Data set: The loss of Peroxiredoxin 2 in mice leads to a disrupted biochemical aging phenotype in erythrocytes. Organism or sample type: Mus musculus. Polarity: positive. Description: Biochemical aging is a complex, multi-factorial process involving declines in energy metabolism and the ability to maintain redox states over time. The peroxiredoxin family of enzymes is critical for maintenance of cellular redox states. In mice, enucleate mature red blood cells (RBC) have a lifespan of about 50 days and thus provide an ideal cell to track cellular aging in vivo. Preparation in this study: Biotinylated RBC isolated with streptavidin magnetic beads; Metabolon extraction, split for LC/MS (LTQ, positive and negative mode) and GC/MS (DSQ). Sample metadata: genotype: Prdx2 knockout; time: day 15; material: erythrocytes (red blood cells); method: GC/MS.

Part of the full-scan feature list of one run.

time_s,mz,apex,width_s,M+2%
561,163.0,5.9e4,1,-
561,261.3,2.5e5,1,-
561,145.2,2.4e5,1,-
561,290.6,2.1e5,1,-
561,165.0,2.1e5,1,-
561,274.6,1.7e5,1,-
561,55.2,1.4e5,1,-
561,203.3,1.3e5,1,-
561,105.1,1.3e5,1,-
561,128.0,1.2e5,1,-
561,69.1,1.2e5,2,-
561,219.2,1.1e5,2,-
561,56.4,1.0e5,2,-
561,146.3,9.9e4,1,-
561,159.2,9.3e4,1,-
561,161.2,8.5e4,2,-
561,91.2,8.0e4,1,-
561,127.4,7.8e4,1,-
561,130.0,7.7e4,1,-
561,204.3,7.6e4,2,-
561,119.1,7.0e4,2,-
561,143.2,5.9e4,1,-
561,114.7,1.0e5,1,-
561,149.1,9.2e4,1,-
561,209.1,7.7e4,2,-
561,130.8,7.3e4,2,-
561,131.4,6.9e4,2,-
561,133.3,6.4e4,1,-
562,281.1,1.2e5,3,-
563,206.1,6.9e4,1,-
564,299.2,6.8e4,1,-
564,66.0,6.7e4,1,-
564,304.3,6.0e4,1,-
565,84.1,1.3e5,1,-
565,156.2,1.1e5,1,-
565,206.1,6.6e4,2,-
565,96.1,6.7e4,1,-
567,146.2,5.8e4,2,-
567,218.2,1.2e5,1,-
567,261.3,8.8e4,1,-
568,217.2,1.5e5,1,-
568,128.1,1.3e5,1,-
568,55.1,1.2e5,1,-
568,129.1,1.0e5,1,-
568,74.6,6.5e4,2,-
570,72.3,1.1e5,4,-
570,298.8,6.1e4,2,-
571,281.0,9.9e4,3,-
571,133.3,6.1e4,3,-
573,76.5,6.7e4,2,-
573,71.3,7.0e4,2,-
573,188.2,2.5e5,2,-
573,59.1,1.9e5,1,19
573,301.2,1.5e5,2,-
573,130.2,1.2e5,1,-
573,191.1,9.8e4,2,-
573,304.2,9.1e4,1,-
573,114.2,8.8e4,1,-
573,329.2,8.0e4,1,-
573,190.1,7.8e4,1,-
573,344.1,7.7e4,1,-
573,174.1,6.6e4,2,-
573,144.5,6.1e4,2,-
573,202.2,2.5e5,1,-
573,319.2,2.4e5,1,-
573,318.3,2.2e5,1,-
573,139.0,2.1e5,1,14
573,200.1,1.9e5,1,-
573,131.0,1.8e5,2,-
573,218.2,1.8e5,1,-
573,345.2,1.7e5,1,-
573,230.2,1.6e5,1,-
573,214.2,1.4e5,1,-
573,113.2,1.4e5,1,-
573,100.1,1.3e5,1,-
573,77.0,1.2e5,5,-
573,217.1,1.1e5,1,-
573,129.2,1.1e5,2,-
573,201.1,1.0e5,2,-
573,316.1,9.7e4,1,-
573,134.1,9.2e4,1,-
573,224.4,8.6e4,2,-
573,189.1,8.5e4,2,-
573,101.2,8.4e4,1,-
573,316.6,7.1e4,2,-
573,213.1,6.9e4,1,-
573,103.0,6.9e4,2,-
573,260.3,6.5e4,1,-
573,330.3,6.2e4,1,-
573,125.2,5.9e4,1,-
573,117.1,5.7e4,2,-
573,187.3,5.6e4,2,-
574,145.9,1.8e5,1,-
574,145.2,1.2e5,1,-
574,154.4,1.1e5,1,-
574,58.7,9.6e4,1,-
574,344.5,9.2e4,2,-
574,112.2,9.2e4,2,-
574,96.2,9.1e4,1,-
577,156.1,5.8e4,2,-
